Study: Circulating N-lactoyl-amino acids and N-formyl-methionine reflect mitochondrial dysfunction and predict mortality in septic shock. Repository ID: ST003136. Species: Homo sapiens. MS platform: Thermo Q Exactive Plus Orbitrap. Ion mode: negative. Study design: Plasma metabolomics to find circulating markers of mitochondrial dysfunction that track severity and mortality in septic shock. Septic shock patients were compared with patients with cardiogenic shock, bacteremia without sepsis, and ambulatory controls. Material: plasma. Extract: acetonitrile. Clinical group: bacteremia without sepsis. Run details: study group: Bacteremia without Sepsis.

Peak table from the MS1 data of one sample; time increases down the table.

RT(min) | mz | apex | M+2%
7.95 | 282.958 | 3.2e5 | -
7.95 | 200.955 | 9.1e4 | -
7.95 | 336.888 | 8.2e4 | -
7.95 | 196.895 | 3.0e4 | -
7.95 | 278.987 | 2.7e4 | -
7.95 | 220.900 | 2.6e4 | -
7.99 | 187.120 | 4.7e4 | -
8.03 | 213.086 | 6.7e4 | -
8.05 | 195.086 | 1.5e5 | -
8.05 | 397.048 | 6.0e4 | -
8.05 | 413.023 | 6.0e4 | -
8.05 | 419.114 | 3.5e4 | -
8.05 | 495.026 | 2.6e4 | -
8.05 | 457.070 | 2.2e4 | -
8.07 | 255.108 | 4.8e5 | -
8.07 | 271.081 | 1.7e5 | -
8.07 | 375.067 | 1.2e5 | -
8.07 | 277.089 | 1.0e5 | -
8.07 | 337.111 | 9.4e4 | -
8.07 | 391.041 | 8.0e4 | -
8.07 | 369.198 | 7.0e4 | -
8.07 | 359.093 | 3.5e4 | -
8.07 | 347.216 | 3.5e4 | -
8.07 | 309.037 | 3.0e4 | -
8.07 | 435.001 | 2.9e4 | -
8.07 | 178.060 | 2.8e4 | -
8.07 | 479.052 | 2.5e4 | -
8.07 | 247.990 | 2.4e4 | -
8.07 | 451.201 | 2.3e4 | -
8.09 | 293.063 | 2.7e5 | -
8.09 | 305.048 | 8.6e4 | -
8.11 | 174.102 | 4.5e4 | -
8.11 | 156.078 | 3.5e4 | -
8.11 | 175.072 | 3.5e4 | -
8.13 | 107.046 | 8.9e4 | -
8.13 | 139.026 | 4.5e4 | -
8.13 | 145.092 | 2.9e4 | -
8.13 | 190.930 | 2.7e4 | -
8.13 | 127.051 | 2.5e4 | -
8.13 | 198.991 | 2.4e4 | -
8.15 | 341.192 | 7.0e4 | -
8.15 | 155.046 | 4.2e4 | -
8.15 | 294.179 | 3.3e4 | -
8.15 | 233.924 | 3.1e4 | -
8.15 | 160.061 | 2.6e4 | -
8.15 | 192.088 | 2.4e4 | -
8.15 | 461.151 | 2.3e4 | -
8.15 | 504.975 | 2.2e4 | -
8.15 | 221.031 | 2.2e4 | -
8.17 | 319.063 | 5.3e5 | 6
8.17 | 159.114 | 4.8e5 | -
8.17 | 154.062 | 3.7e5 | -
8.17 | 313.186 | 1.3e5 | -
8.17 | 347.060 | 9.8e4 | -
8.17 | 385.016 | 7.7e4 | -
8.17 | 118.051 | 7.1e4 | -
8.17 | 313.089 | 6.0e4 | -
8.17 | 104.036 | 5.0e4 | -
8.17 | 131.046 | 4.8e4 | -
8.17 | 146.095 | 4.6e4 | -
8.17 | 333.079 | 4.0e4 | -
8.17 | 251.041 | 3.9e4 | -
8.17 | 229.080 | 3.9e4 | -
8.17 | 243.075 | 3.8e4 | -
8.17 | 331.100 | 3.5e4 | -
8.17 | 203.057 | 3.1e4 | -
8.17 | 361.111 | 3.0e4 | -
8.17 | 451.045 | 2.9e4 | -
8.17 | 429.063 | 2.5e4 | -
8.17 | 197.093 | 2.5e4 | -
8.17 | 511.000 | 2.3e4 | -
8.20 | 182.032 | 3.7e5 | -
8.20 | 195.051 | 2.6e5 | -
8.20 | 265.057 | 2.4e5 | -
8.20 | 185.091 | 1.1e5 | -
8.20 | 267.094 | 5.3e4 | -
8.20 | 299.170 | 4.1e4 | -
8.20 | 95.980 | 4.0e4 | -
8.20 | 369.042 | 3.8e4 | -
8.20 | 241.086 | 3.7e4 | -
8.20 | 309.105 | 3.1e4 | -
8.20 | 363.034 | 2.9e4 | -
8.20 | 279.073 | 2.8e4 | -
8.20 | 325.161 | 2.5e4 | -
8.20 | 115.921 | 2.3e4 | -
8.20 | 349.097 | 2.3e4 | -
8.22 | 227.101 | 2.2e5 | -
8.22 | 281.031 | 3.0e4 | -
8.22 | 154.928 | 2.8e4 | -
8.22 | 397.042 | 2.8e4 | -
8.24 | 72.993 | 7.8e4 | -
8.24 | 467.019 | 3.5e4 | -
8.30 | 278.000 | 3.8e4 | -
8.32 | 156.944 | 2.4e4 | -
8.34 | 120.020 | 2.6e4 | -
8.34 | 183.035 | 2.4e4 | -
8.36 | 194.946 | 2.0e5 | -
8.36 | 161.093 | 3.7e4 | -
8.45 | 198.918 | 7.9e4 | -
8.45 | 147.947 | 2.2e4 | -
8.47 | 216.928 | 2.9e5 | -
8.47 | 396.854 | 2.8e4 | -
8.47 | 440.873 | 2.6e4 | -
8.49 | 232.902 | 4.9e4 | -
8.49 | 402.917 | 3.4e4 | -
8.51 | 176.936 | 9.7e4 | -
8.53 | 288.909 | 3.0e4 | -
8.57 | 456.846 | 2.6e4 | -
8.57 | 96.978 | 2.6e4 | -
8.60 | 173.129 | 8.6e4 | -
8.60 | 191.039 | 2.8e4 | -
8.60 | 292.892 | 2.3e4 | -
8.64 | 136.999 | 2.4e4 | -
8.66 | 286.911 | 6.3e4 | -
8.74 | 104.044 | 3.2e4 | -
8.74 | 396.909 | 2.3e4 | -
8.77 | 136.033 | 5.7e5 | -
8.77 | 154.026 | 2.2e4 | -
8.77 | 599.887 | 2.2e4 | -
8.79 | 215.994 | 2.6e4 | -
8.79 | 448.989 | 2.5e4 | -
8.79 | 190.990 | 2.3e4 | -
8.85 | 323.146 | 2.2e4 | -
8.87 | 621.869 | 2.5e4 | -
8.89 | 116.929 | 7.0e5 | -
8.89 | 75.009 | 2.4e5 | -
8.89 | 291.099 | 2.6e4 | -
8.89 | 157.051 | 2.2e4 | -
8.91 | 583.913 | 8.8e4 | -
8.91 | 261.073 | 2.4e4 | -
8.91 | 191.049 | 2.3e4 | -
8.93 | 247.094 | 2.6e4 | -
8.96 | 567.939 | 5.9e4 | -
8.96 | 219.051 | 2.7e4 | -
9.00 | 293.088 | 6.4e4 | -
9.00 | 190.931 | 3.8e4 | -
9.00 | 343.782 | 3.7e4 | -
9.00 | 288.950 | 2.7e4 | -
9.02 | 463.954 | 2.5e5 | -
9.02 | 248.023 | 3.1e4 | -
9.04 | 425.998 | 2.2e5 | -
9.04 | 343.978 | 1.5e5 | -
9.04 | 688.997 | 6.3e4 | -
9.04 | 293.997 | 5.5e4 | -
9.06 | 543.967 | 4.3e4 | -
9.06 | 215.002 | 2.8e4 | -
9.06 | 501.910 | 2.7e4 | -
9.08 | 119.035 | 6.7e5 | -
9.08 | 485.936 | 1.0e5 | -
9.08 | 561.931 | 8.4e4 | -
9.08 | 710.979 | 5.4e4 | -
9.08 | 464.956 | 4.3e4 | -
9.08 | 317.046 | 3.7e4 | -
9.08 | 240.007 | 2.5e4 | -
9.10 | 116.929 | 6.3e5 | -
9.10 | 190.036 | 4.2e5 | -
9.10 | 88.988 | 3.9e5 | -
9.10 | 461.965 | 9.5e4 | -
9.10 | 196.895 | 5.2e4 | -
9.10 | 191.108 | 4.6e4 | -
9.10 | 605.895 | 3.9e4 | -
9.10 | 479.928 | 3.6e4 | -
9.10 | 477.939 | 2.8e4 | -
9.10 | 424.003 | 2.5e4 | -
9.12 | 300.005 | 7.7e4 | -
9.12 | 185.949 | 3.3e4 | -
9.12 | 625.971 | 2.7e4 | -
9.12 | 808.956 | 2.5e4 | -
9.12 | 483.946 | 2.4e4 | -
9.15 | 786.974 | 2.4e4 | -
9.17 | 292.087 | 3.7e5 | -
9.17 | 291.100 | 2.7e4 | -
9.19 | 508.001 | 8.2e4 | -
9.19 | 344.023 | 5.7e4 | -
9.19 | 86.001 | 4.3e4 | -
9.19 | 226.976 | 2.9e4 | -
9.19 | 581.922 | 2.7e4 | -
9.21 | 294.993 | 1.7e5 | -
9.21 | 539.948 | 2.7e4 | -
9.21 | 291.067 | 2.7e4 | -
9.21 | 343.961 | 2.6e4 | -
9.21 | 104.928 | 2.4e4 | -
9.23 | 346.000 | 4.0e5 | -
9.23 | 465.990 | 5.7e4 | -
9.23 | 372.970 | 4.2e4 | -
9.25 | 200.986 | 2.0e5 | -
9.25 | 103.920 | 3.6e4 | -
9.25 | 590.005 | 3.1e4 | -
9.25 | 114.936 | 3.1e4 | -
9.25 | 172.025 | 2.9e4 | -
9.25 | 313.004 | 2.5e4 | -
9.27 | 191.039 | 4.0e4 | -
9.27 | 504.012 | 2.9e4 | -
9.27 | 228.981 | 2.2e4 | -
9.29 | 116.929 | 6.3e5 | -
9.29 | 273.891 | 7.4e4 | -
9.29 | 344.212 | 3.3e4 | -
9.34 | 96.960 | 2.1e5 | -
9.36 | 73.030 | 4.9e5 | -
9.40 | 242.965 | 2.4e4 | -
9.42 | 255.881 | 2.9e4 | -
9.42 | 124.991 | 2.6e4 | -
9.46 | 541.931 | 2.5e4 | -
9.48 | 344.206 | 2.7e4 | -
9.48 | 523.975 | 2.5e4 | -
9.48 | 295.005 | 2.3e4 | -
9.51 | 191.108 | 3.7e4 | -
9.53 | 198.983 | 6.1e4 | -
9.53 | 190.018 | 2.6e4 | -
9.57 | 78.959 | 7.1e5 | -
9.57 | 237.091 | 2.9e4 | -
9.57 | 190.933 | 2.5e4 | -
9.72 | 191.013 | 8.4e4 | -
9.76 | 172.965 | 2.5e4 | -
9.76 | 207.051 | 2.3e4 | -
9.81 | 98.949 | 4.8e4 | -
9.87 | 302.948 | 3.0e4 | -
9.89 | 340.923 | 2.8e4 | -
9.89 | 467.141 | 2.3e4 | -
9.91 | 78.959 | 7.0e5 | -
9.91 | 191.039 | 2.5e4 | -
10.04 | 294.906 | 3.7e4 | -
10.37 | 278.932 | 6.9e4 | -
10.67 | 172.950 | 2.4e4 | -
10.72 | 78.959 | 6.0e5 | -
10.76 | 360.935 | 4.4e4 | -
10.76 | 345.015 | 4.4e4 | -
10.80 | 278.000 | 3.4e4 | -
10.85 | 197.093 | 2.2e4 | -
10.89 | 247.990 | 4.5e4 | -
11.02 | 316.888 | 2.6e4 | -
11.04 | 305.023 | 7.4e4 | -
11.04 | 179.976 | 2.2e4 | -
11.06 | 172.950 | 2.6e4 | -
11.09 | 191.011 | 5.7e4 | -
11.09 | 122.025 | 5.1e4 | -
11.11 | 78.959 | 6.2e5 | -
11.24 | 254.913 | 7.1e4 | -
11.26 | 276.895 | 5.6e4 | -
11.35 | 78.959 | 6.2e5 | -
11.35 | 256.950 | 7.4e4 | -
11.39 | 334.928 | 2.6e4 | -
11.39 | 387.026 | 2.5e4 | -
11.41 | 191.108 | 2.7e4 | -
11.50 | 446.964 | 3.3e4 | -
11.54 | 223.020 | 1.5e5 | -
11.54 | 253.924 | 3.6e4 | -
11.56 | 246.950 | 9.7e4 | -
11.56 | 196.895 | 4.9e4 | -
11.56 | 176.944 | 3.3e4 | -
11.56 | 254.921 | 2.6e4 | -
11.65 | 78.959 | 6.0e5 | -
11.69 | 191.011 | 6.2e4 | -
11.69 | 172.950 | 2.7e4 | -
11.74 | 191.013 | 5.5e4 | -
11.80 | 175.946 | 4.6e4 | -
11.80 | 191.056 | 2.3e4 | -
11.96 | 91.030 | 1.4e5 | -
12.00 | 78.959 | 5.8e5 | -
12.09 | 330.902 | 8.7e4 | -
12.13 | 312.891 | 9.7e4 | -
12.13 | 235.913 | 2.6e4 | -
12.20 | 348.912 | 3.1e4 | -
12.22 | 172.950 | 2.7e4 | -
12.24 | 173.957 | 3.9e5 | -
12.24 | 91.030 | 1.3e5 | -
12.26 | 252.924 | 3.2e5 | -
12.30 | 174.947 | 7.4e5 | -
12.39 | 344.005 | 6.4e4 | -
12.46 | 92.035 | 7.2e5 | -
12.52 | 234.914 | 1.9e5 | -
12.59 | 191.011 | 5.2e4 | -
12.61 | 91.030 | 1.3e5 | -
13.14 | 173.957 | 4.6e5 | -
13.27 | 77.016 | 3.9e4 | -
13.38 | 255.880 | 5.5e4 | -
13.38 | 236.971 | 4.3e4 | -
13.38 | 195.913 | 2.5e4 | -
13.42 | 174.947 | 6.0e5 | -
13.49 | 274.891 | 2.5e4 | -
13.51 | 191.012 | 3.5e4 | -
13.55 | 273.891 | 1.3e5 | -
13.64 | 172.950 | 3.9e4 | -
13.66 | 91.030 | 1.3e5 | -
13.66 | 390.869 | 2.3e4 | -
13.69 | 191.013 | 2.7e4 | -
13.71 | 92.975 | 3.6e4 | -
13.73 | 351.869 | 3.4e4 | -
13.80 | 234.976 | 1.6e5 | -
13.88 | 91.030 | 1.3e5 | -
13.97 | 130.061 | 3.7e4 | -
13.99 | 366.886 | 2.9e4 | -
14.06 | 176.843 | 2.2e4 | -
14.08 | 173.957 | 6.8e5 | -
14.10 | 293.176 | 4.3e5 | -
14.10 | 467.141 | 6.9e4 | -
14.12 | 371.868 | 2.6e4 | -
14.15 | 91.030 | 2.7e5 | -
14.15 | 185.155 | 3.1e4 | -
14.15 | 140.025 | 3.0e4 | -
14.15 | 228.009 | 2.5e4 | -
14.19 | 265.148 | 1.7e5 | -
14.19 | 269.212 | 2.5e4 | -
14.21 | 325.184 | 2.3e5 | -
14.21 | 311.169 | 2.2e5 | -
14.21 | 227.202 | 1.2e5 | -
14.21 | 241.217 | 8.5e4 | -
14.21 | 297.153 | 6.5e4 | -
14.21 | 222.968 | 5.8e4 | -
14.21 | 299.259 | 4.8e4 | -
14.21 | 297.243 | 4.4e4 | -
14.23 | 106.041 | 1.7e5 | -
14.23 | 120.057 | 1.1e5 | -
14.23 | 281.249 | 1.0e5 | -
14.23 | 339.200 | 8.8e4 | -
14.23 | 269.249 | 5.9e4 | -
14.23 | 272.894 | 2.4e4 | -
14.25 | 91.030 | 4.6e5 | -
14.25 | 118.041 | 1.7e5 | -
14.25 | 220.971 | 1.5e5 | -
14.25 | 352.213 | 1.2e5 | -
14.25 | 130.041 | 1.1e5 | -
14.25 | 116.025 | 7.4e4 | -
14.25 | 132.057 | 7.2e4 | -
14.25 | 144.057 | 6.8e4 | -
14.25 | 235.122 | 5.7e4 | -
14.25 | 158.072 | 2.2e4 | -
14.28 | 142.041 | 9.0e4 | -
14.28 | 156.057 | 4.6e4 | -
14.28 | 292.192 | 4.5e4 | -
14.28 | 117.046 | 4.0e4 | -
14.28 | 221.155 | 3.7e4 | -
14.28 | 181.052 | 3.0e4 | -
14.28 | 167.987 | 2.9e4 | -
14.28 | 245.960 | 2.3e4 | -
14.28 | 195.068 | 2.3e4 | -
14.30 | 168.981 | 9.1e4 | -
14.30 | 122.025 | 6.6e4 | -
14.30 | 226.951 | 4.9e4 | -
14.32 | 196.910 | 3.6e4 | -
14.34 | 227.005 | 6.9e5 | -
14.34 | 244.961 | 1.6e5 | -
14.34 | 196.903 | 1.0e5 | -
14.34 | 74.025 | 6.0e4 | -
14.34 | 284.920 | 3.2e4 | -
14.34 | 234.983 | 2.9e4 | -
14.34 | 147.947 | 2.5e4 | -
14.36 | 229.002 | 5.5e4 | -
14.36 | 305.927 | 4.1e4 | -
14.36 | 268.998 | 4.0e4 | -
14.36 | 344.958 | 2.5e4 | -
14.36 | 208.994 | 2.2e4 | -
14.38 | 119.035 | 7.0e5 | -
14.38 | 167.983 | 1.2e5 | -
14.38 | 285.989 | 1.1e5 | -
14.38 | 391.289 | 8.8e4 | -
14.38 | 328.984 | 4.2e4 | -
14.38 | 105.047 | 3.2e4 | -
14.41 | 292.946 | 3.1e5 | -
14.41 | 304.928 | 1.8e5 | -
14.41 | 233.924 | 1.6e5 | -
14.41 | 350.861 | 6.7e4 | -
14.41 | 335.047 | 4.8e4 | -
14.41 | 270.889 | 2.6e4 | -
14.41 | 148.973 | 2.3e4 | -
14.41 | 418.967 | 2.3e4 | -
14.43 | 234.922 | 1.1e5 | -
14.43 | 336.964 | 7.3e4 | -
14.43 | 228.004 | 6.6e4 | -
14.43 | 358.946 | 3.4e4 | -
14.45 | 181.009 | 4.0e5 | -
14.45 | 246.981 | 1.6e5 | -
14.45 | 330.990 | 3.8e4 | -
14.45 | 302.948 | 2.9e4 | -
14.47 | 293.945 | 4.7e4 | -
14.47 | 286.974 | 4.1e4 | -
14.47 | 294.943 | 3.4e4 | -
14.47 | 306.925 | 2.7e4 | -
14.47 | 396.931 | 2.4e4 | -
14.49 | 233.978 | 1.0e5 | -
14.49 | 189.089 | 4.4e4 | -
14.51 | 329.030 | 6.0e4 | -
14.51 | 74.025 | 5.8e4 | -
14.51 | 172.883 | 2.5e4 | -
14.53 | 122.025 | 6.6e4 | -
14.53 | 172.966 | 6.4e4 | -
14.53 | 214.969 | 4.3e4 | -
14.53 | 330.956 | 2.7e4 | -
14.56 | 156.944 | 8.1e4 | -
14.56 | 164.012 | 5.0e4 | -
14.60 | 328.959 | 2.9e4 | -
14.62 | 74.025 | 6.9e4 | -
14.64 | 118.918 | 5.4e4 | -
14.64 | 381.977 | 5.0e4 | -
14.64 | 338.964 | 3.0e4 | -
14.64 | 352.938 | 2.8e4 | -
14.66 | 313.053 | 9.6e4 | -
14.66 | 351.012 | 3.3e4 | -
14.69 | 334.939 | 1.1e5 | -
14.69 | 257.016 | 9.8e4 | -
